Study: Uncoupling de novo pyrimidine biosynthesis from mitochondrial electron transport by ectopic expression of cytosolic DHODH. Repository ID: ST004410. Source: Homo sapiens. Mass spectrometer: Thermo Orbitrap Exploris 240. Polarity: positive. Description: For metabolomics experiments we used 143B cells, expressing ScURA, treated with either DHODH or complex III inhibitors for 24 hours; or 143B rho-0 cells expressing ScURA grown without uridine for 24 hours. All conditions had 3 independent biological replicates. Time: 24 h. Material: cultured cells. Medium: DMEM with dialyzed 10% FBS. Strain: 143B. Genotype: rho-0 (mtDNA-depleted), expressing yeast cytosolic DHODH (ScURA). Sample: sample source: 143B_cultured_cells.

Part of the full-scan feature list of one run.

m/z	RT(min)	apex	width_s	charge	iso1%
317.182	7.10	1.6e5	10	-	-
158.165	7.10	1.4e5	9	-	-
191.103	7.10	1.2e5	7	-	-
136.062	7.10	1.2e5	16	-	-
405.144	7.10	1.1e5	8	-	-
95.060	7.10	1.1e5	29	-	-
172.986	7.10	8.3e4	7	-	-
706.539	7.10	7.4e4	6	-	-
98.060	7.10	7.4e4	16	-	-
245.080	7.11	3.5e5	6	-	-
120.069	7.11	3.3e5	7	-	-
75.063	7.11	3.3e5	9	-	-
761.589	7.11	2.2e5	14	-	-
169.058	7.11	1.8e5	10	-	-
484.107	7.11	1.6e5	8	-	-
523.048	7.11	1.6e5	5	-	-
456.056	7.11	1.3e5	13	-	-
338.182	7.11	1.3e5	6	-	-
301.000	7.11	1.3e5	6	-	-
241.216	7.11	1.1e5	26	-	-
208.061	7.11	9.2e4	8	-	-
331.002	7.11	8.8e4	32	-	-
101.060	7.11	8.1e4	12	-	-
148.004	7.13	6.1e5	7	-	-
247.227	7.13	2.1e5	225	-	-
552.103	7.13	1.9e5	10	-	-
175.096	7.13	1.4e5	20	-	-
87.044	7.13	1.3e5	16	-	-
147.169	7.13	6.5e4	29	-	-
219.134	7.14	6.3e5	11	-	-
398.033	7.14	4.3e5	6	-	-
180.087	7.14	4.0e5	10	-	-
495.109	7.14	3.3e5	6	-	-
254.160	7.14	1.4e5	22	-	-
116.071	7.16	5.1e5	6	-	-
120.063	7.16	4.9e5	4	-	-
655.136	7.16	2.0e5	8	-	-
100.039	7.16	1.9e5	46	-	-
258.154	7.16	1.6e5	5	-	-
787.605	7.16	1.1e5	15	-	-
174.087	7.16	1.0e5	11	-	-
405.107	7.18	4.8e5	10	-	-
530.122	7.18	4.5e5	9	-	-
199.169	7.18	8.2e4	41	-	-
258.170	7.19	3.7e5	14	-	-
633.154	7.19	2.7e5	7	-	-
227.201	7.19	1.5e5	18	-	-
64.778	7.19	1.0e5	14	-	-
261.605	7.21	2.3e5	7	-	-
64.778	7.21	2.2e5	14	-	-
283.110	7.21	2.0e5	13	-	-
662.210	7.22	9.0e5	9	1	22
195.123	7.22	7.7e5	24	-	-
787.225	7.22	3.1e5	5	-	-
259.101	7.22	2.4e5	6	-	-
238.129	7.22	1.5e5	19	-	-
765.243	7.22	1.5e5	6	-	-
210.134	7.22	1.1e5	18	-	-
262.103	7.24	1.1e6	10	-	-
125.000	7.24	1.0e6	15	-	-
284.107	7.24	7.4e5	13	-	-
526.699	7.24	3.3e5	9	-	-
98.985	7.24	3.0e5	11	-	-
71.073	7.24	2.9e5	14	-	-
309.129	7.24	2.8e5	12	-	-
98.984	7.24	2.8e5	12	-	-
728.253	7.24	2.7e5	5	-	-
451.188	7.24	2.6e5	13	-	-
599.702	7.24	2.6e5	8	-	-
270.110	7.24	1.9e5	15	-	-
166.063	7.24	1.8e5	8	-	-
128.804	7.24	1.6e5	7	-	-
772.316	7.25	5.3e5	6	1	36
124.999	7.25	4.0e5	14	-	-
361.088	7.25	2.7e5	13	-	-
258.329	7.25	2.2e5	13	-	-
105.074	7.25	1.6e5	13	-	-
665.747	7.27	8.1e5	7	2	58
64.527	7.27	6.8e5	13	-	-
226.925	7.27	3.7e5	6	-	-
86.096	7.27	2.7e5	13	-	-
408.644	7.27	1.9e5	7	-	-
610.693	7.27	1.4e5	8	-	-
240.144	7.27	1.4e5	18	-	-
794.298	7.28	9.8e5	7	1	38
526.198	7.28	6.2e5	10	-	-
537.697	7.28	4.5e5	7	-	-
748.283	7.28	3.5e5	7	-	-
654.749	7.28	3.2e5	6	-	-
518.221	7.28	2.8e5	10	-	-
221.019	7.28	2.7e5	14	-	-
86.097	7.28	1.7e5	18	-	-
231.098	7.28	1.4e5	21	-	-
215.094	7.28	1.2e5	19	-	-
362.084	7.30	7.3e5	14	-	-
553.169	7.30	6.1e5	9	-	-
684.191	7.30	4.2e5	9	-	-
226.927	7.30	3.8e5	16	-	-
427.161	7.30	3.0e5	8	-	-
277.084	7.30	2.2e5	6	-	-
297.070	7.30	1.8e5	22	-	-
258.088	7.31	4.8e5	10	-	-
258.136	7.31	3.3e5	14	-	-
375.199	7.31	2.9e5	14	-	-
405.635	7.31	2.5e5	8	-	-
100.112	7.31	2.1e5	15	-	-
132.066	7.31	2.1e5	11	-	-
60.081	7.31	2.0e5	15	-	-
350.290	7.31	1.7e5	20	-	-
344.228	7.31	1.6e5	7	-	-
92.059	7.31	1.6e5	8	-	-
146.081	7.31	9.5e4	18	-	-
170.058	7.33	4.9e5	14	-	-
258.133	7.33	4.0e5	14	-	-
208.170	7.33	3.9e5	63	-	-
514.188	7.33	3.3e5	7	-	-
106.086	7.33	3.2e5	5	-	-
456.056	7.33	1.9e5	8	-	-
421.133	7.33	1.7e5	6	-	-
761.589	7.33	1.5e5	8	-	-
105.110	7.33	1.5e5	16	-	-
213.101	7.33	1.2e5	13	-	-
70.023	7.33	8.9e4	6	-	-
389.180	7.35	9.5e5	7	1	12
366.191	7.35	3.0e5	10	-	-
343.165	7.35	2.6e5	9	-	-
298.064	7.35	2.0e5	4	-	-
328.187	7.35	1.9e5	7	-	-
166.107	7.35	1.5e5	37	-	-
228.196	7.35	1.3e5	13	-	-
332.186	7.35	1.0e5	15	-	-
336.275	7.35	1.0e5	146	-	-
378.285	7.35	8.0e4	11	-	-
622.639	7.36	9.9e4	7	-	-
119.070	7.36	6.0e4	6	-	-
133.074	7.38	7.3e5	8	-	-
106.086	7.38	5.3e5	4	-	-
386.169	7.38	4.9e5	8	-	-
230.096	7.38	4.4e5	7	-	-
335.095	7.38	2.2e5	7	-	-
212.088	7.38	1.5e5	7	-	-
317.193	7.38	1.4e5	4	-	-
284.080	7.38	1.4e5	7	-	-
146.165	7.39	9.7e5	47	-	-
406.132	7.39	3.5e5	7	1	21
445.165	7.39	1.2e5	5	-	-
131.082	7.39	1.0e5	11	-	-
732.554	7.39	9.1e4	9	-	-
217.107	7.39	8.7e4	10	-	-
216.067	7.39	8.2e4	9	-	-
127.087	7.39	8.2e4	6	-	-
182.081	7.39	7.4e4	5	-	-
223.181	7.39	6.0e4	7	-	-
169.058	7.41	6.3e5	3	-	-
250.051	7.41	2.7e5	7	-	-
298.097	7.41	1.7e5	21	-	-
365.106	7.41	1.6e5	12	-	-
91.052	7.41	1.5e5	10	-	-
710.096	7.41	1.3e5	7	-	-
168.065	7.41	7.6e4	7	-	-
391.284	7.41	7.5e4	7	-	-
156.981	7.41	7.2e4	10	-	-
83.060	7.42	7.8e5	8	-	-
688.115	7.42	4.9e5	9	1	28
129.068	7.42	2.8e5	6	-	-
587.176	7.42	2.4e5	12	-	-
333.570	7.42	9.8e4	8	-	-
213.148	7.42	7.5e4	7	-	-
204.087	7.42	7.3e4	6	-	-
84.044	7.44	9.8e5	4	-	-
235.634	7.44	3.6e5	13	-	-
352.055	7.44	1.7e5	31	-	-
436.150	7.44	1.2e5	7	-	-
330.140	7.44	9.3e4	11	-	-
156.990	7.44	8.8e4	6	-	-
217.129	7.45	3.3e5	10	-	-
130.063	7.45	2.6e5	8	-	-
294.155	7.45	1.5e5	11	-	-
176.092	7.45	1.2e5	15	-	-
74.015	7.45	1.0e5	8	-	-
110.027	7.47	8.4e5	9	-	-
191.040	7.47	5.2e5	8	-	-
322.143	7.47	1.7e5	6	-	-
396.332	7.47	1.3e5	11	-	-
147.100	7.47	1.2e5	6	-	-
220.133	7.47	1.0e5	15	-	-
237.196	7.47	1.0e5	5	-	-
170.096	7.47	9.4e4	9	-	-
311.124	7.47	9.4e4	8	-	-
359.092	7.47	6.6e4	4	-	-
275.135	7.49	4.1e5	6	-	-
337.109	7.49	2.0e5	7	-	-
498.124	7.49	1.9e5	6	-	-
212.102	7.49	1.7e5	12	-	-
209.138	7.49	9.4e4	6	-	-
279.159	7.49	8.3e4	7	-	-
306.075	7.49	7.6e4	4	-	-
758.569	7.49	6.9e4	8	-	-
130.069	7.50	1.0e6	6	-	-
541.161	7.50	1.7e5	8	-	-
147.168	7.50	1.4e5	5	-	-
152.032	7.52	5.3e5	9	-	-
185.032	7.52	3.3e5	11	-	-
315.128	7.52	3.2e5	11	-	-
469.071	7.52	1.6e5	11	-	-
470.261	7.52	1.3e5	16	-	-
659.140	7.52	6.6e4	5	-	-
151.048	7.53	4.7e5	10	-	-
130.045	7.53	4.7e5	8	-	-
84.043	7.53	2.2e5	7	-	-
335.279	7.53	1.4e5	18	-	-
338.160	7.53	1.4e5	6	-	-
298.186	7.53	1.3e5	34	-	-
371.316	7.53	1.2e5	6	-	-
283.175	7.53	9.6e4	8	-	-
377.203	7.55	1.6e5	8	-	-
251.070	7.55	1.6e5	10	-	-
102.128	7.55	1.4e5	20	-	-
130.047	7.56	9.9e5	13	-	-
686.099	7.56	6.1e5	19	1	29
477.162	7.56	2.1e5	7	-	-
72.081	7.56	1.7e5	11	-	-
370.052	7.56	1.3e5	8	-	-
331.093	7.56	1.1e5	6	-	-
246.181	7.58	2.9e5	9	-	-
371.047	7.58	2.2e5	6	-	-
132.098	7.58	2.0e5	13	-	-
272.258	7.58	1.9e5	5	-	-
342.212	7.58	8.2e4	5	-	-
495.135	7.59	3.6e5	8	-	-
349.065	7.59	3.5e5	7	-	-
244.023	7.59	2.9e5	12	-	-
226.927	7.59	2.7e5	21	-	-
225.054	7.59	1.3e5	18	-	-
171.076	7.61	7.7e5	12	-	-
196.118	7.61	1.8e5	26	-	-
158.165	7.61	1.5e5	10	-	-
75.032	7.61	1.5e5	5	-	-
69.070	7.61	1.2e5	16	-	-
226.925	7.63	4.1e5	15	-	-
542.069	7.63	2.8e5	13	-	-
308.280	7.63	2.1e5	27	-	-
294.149	7.63	1.8e5	11	-	-
172.097	7.63	1.7e5	11	-	-
80.050	7.63	1.7e5	22	-	-
85.028	7.63	1.6e5	8	-	-
147.069	7.64	7.8e5	13	-	-
147.085	7.64	6.3e5	10	-	-
73.791	7.64	6.0e5	11	-	-
115.075	7.64	5.6e5	14	-	-
147.052	7.64	5.4e5	9	-	-
132.098	7.64	5.1e5	11	-	-
454.160	7.64	3.5e5	8	-	-
144.982	7.64	2.4e5	15	-	-
147.110	7.64	1.6e5	7	-	-
147.101	7.66	4.5e5	5	-	-
325.179	7.66	3.4e5	12	-	-
147.057	7.66	2.4e5	10	-	-
278.171	7.66	2.0e5	14	-	-
240.144	7.66	1.7e5	16	-	-
79.054	7.66	1.5e5	8	-	-
73.902	7.66	1.3e5	11	-	-
147.086	7.67	3.9e5	5	-	-
149.077	7.67	2.3e5	12	-	-
96.081	7.67	2.0e5	12	-	-
252.144	7.67	1.5e5	55	-	-
298.957	7.67	1.3e5	7	-	-
190.071	7.69	9.2e5	4	-	-
146.092	7.69	5.3e5	9	-	-
77.023	7.69	3.6e5	6	-	-
133.099	7.69	3.3e5	11	-	-
112.087	7.69	1.9e5	24	-	-
97.065	7.69	1.8e5	10	-	-
428.037	7.69	1.7e5	11	-	-
147.108	7.69	1.5e5	14	-	-
308.078	7.70	7.0e5	11	-	-
191.111	7.70	1.3e5	7	-	-
210.134	7.70	1.2e5	16	-	-
308.117	7.70	1.0e5	10	-	-
237.196	7.70	9.7e4	10	-	-
144.982	7.72	6.5e5	9	-	-
220.081	7.72	2.1e5	8	-	-
286.151	7.72	2.0e5	8	-	-
312.165	7.72	1.1e5	10	-	-
209.154	7.72	6.7e4	9	-	-
179.048	7.73	1.0e6	11	-	-
311.090	7.73	6.5e5	11	-	-
364.011	7.73	3.2e5	10	-	-
618.173	7.73	2.1e5	5	-	-
673.091	7.73	1.3e5	6	-	-
311.085	7.73	1.2e5	9	-	-
258.145	7.73	1.2e5	7	-	-
279.093	7.73	8.6e4	8	-	-
473.120	7.73	8.1e4	8	-	-
132.105	7.75	3.7e5	6	-	-
613.160	7.75	3.4e5	6	-	-
177.033	7.75	2.6e5	11	-	-
671.095	7.75	2.0e5	12	-	-
290.081	7.75	1.8e5	6	-	-
366.006	7.75	1.5e5	8	-	-
100.039	7.75	1.4e5	20	-	-
323.102	7.75	1.4e5	12	-	-
130.086	7.75	1.1e5	18	-	-
637.142	7.75	9.1e4	7	-	-
95.060	7.75	7.3e4	9	-	-
172.060	7.77	8.5e5	5	-	-
77.023	7.77	4.9e5	8	-	-
233.059	7.77	4.8e5	10	-	-
76.021	7.77	4.4e5	12	-	-
306.076	7.77	4.3e5	14	-	-
133.061	7.77	3.2e5	10	-	-
289.049	7.77	3.2e5	11	-	-
68.353	7.77	2.6e5	10	-	-
291.065	7.77	2.3e5	9	-	-
360.150	7.77	2.0e5	12	-	-
162.022	7.77	1.8e5	7	-	-
310.129	7.77	1.2e5	7	-	-
267.195	7.77	1.1e5	10	-	-
220.133	7.77	9.2e4	6	-	-
77.274	7.77	7.7e4	7	-	-
299.258	7.77	7.6e4	7	-	-
267.144	7.77	6.6e4	6	-	-
87.044	7.78	1.0e6	5	-	-
146.980	7.78	2.5e5	10	-	-
798.241	7.78	2.3e5	10	-	-
304.162	7.78	1.8e5	9	-	-
386.068	7.78	1.2e5	10	-	-
314.269	7.78	1.1e5	8	-	-
519.179	7.80	1.1e6	13	1	24
311.099	7.80	2.2e5	11	-	-
226.180	7.80	2.0e5	16	-	-
501.169	7.80	1.1e5	8	-	-
244.166	7.81	8.3e5	12	-	-
304.114	7.81	1.9e5	8	-	-
276.156	7.81	1.8e5	7	-	-
786.601	7.81	1.6e5	10	-	-
768.123	7.81	1.5e5	9	-	-
131.118	7.81	1.1e5	10	-	-
241.216	7.81	9.9e4	8	-	-
332.186	7.81	9.4e4	12	-	-
761.589	7.81	8.7e4	9	-	-
331.002	7.81	7.7e4	5	-	-
193.143	7.81	7.1e4	8	-	-
119.070	7.81	6.5e4	7	-	-
272.172	7.83	5.6e5	9	-	-
233.077	7.83	3.9e5	11	-	-
212.053	7.83	3.1e5	6	-	-
659.139	7.83	2.2e5	7	-	-
196.080	7.83	1.8e5	22	-	-
134.045	7.83	1.8e5	6	-	-
308.072	7.83	1.6e5	5	-	-
69.033	7.83	1.6e5	7	-	-
100.112	7.83	1.6e5	21	-	-
820.224	7.83	1.2e5	9	-	-
199.169	7.83	1.1e5	10	-	-
88.047	7.83	9.7e4	5	-	-
98.984	7.83	8.3e4	10	-	-
126.136	7.83	7.7e4	10	-	-
102.128	7.83	7.2e4	7	-	-
346.047	7.84	5.4e5	12	-	-
869.532	7.84	3.2e5	4	-	-
365.106	7.84	1.8e5	7	-	-
541.161	7.84	1.8e5	5	-	-
395.119	7.84	1.3e5	6	-	-
72.044	7.84	1.2e5	8	-	-
239.200	7.84	7.1e4	9	-	-
156.981	7.84	7.0e4	6	-	-
148.056	7.86	5.3e5	9	-	-
101.060	7.86	4.7e5	10	-	-
234.077	7.86	2.4e5	10	-	-
315.159	7.86	1.8e5	7	-	-
225.196	7.86	1.7e5	11	-	-
163.133	7.86	1.5e5	8	-	-
297.243	7.86	1.3e5	13	-	-
329.174	7.86	1.0e5	5	-	-
150.112	7.86	7.3e4	5	-	-
227.114	7.87	8.6e5	7	-	-
148.057	7.87	7.5e5	9	-	-
523.147	7.87	6.8e5	7	-	-
263.087	7.87	1.9e5	7	-	-
327.008	7.87	1.7e5	16	-	-
192.024	7.87	1.4e5	6	-	-
529.114	7.87	1.1e5	6	-	-
99.055	7.87	1.0e5	11	-	-
89.060	7.87	1.0e5	9	-	-
269.248	7.87	9.4e4	6	-	-
362.180	7.87	8.5e4	4	-	-
493.091	7.87	7.5e4	6	-	-
238.045	7.89	5.1e5	6	-	-
545.129	7.89	3.1e5	6	-	-
329.193	7.89	3.0e5	12	-	-
338.182	7.89	1.7e5	10	-	-
431.119	7.89	1.4e5	4	-	-
490.177	7.89	1.3e5	7	-	-
194.102	7.89	1.3e5	7	-	-
198.052	7.90	4.3e5	13	-	-
351.033	7.90	3.2e5	6	-	-
131.034	7.90	2.2e5	10	-	-
359.148	7.90	2.0e5	7	-	-
535.121	7.90	1.9e5	6	-	-
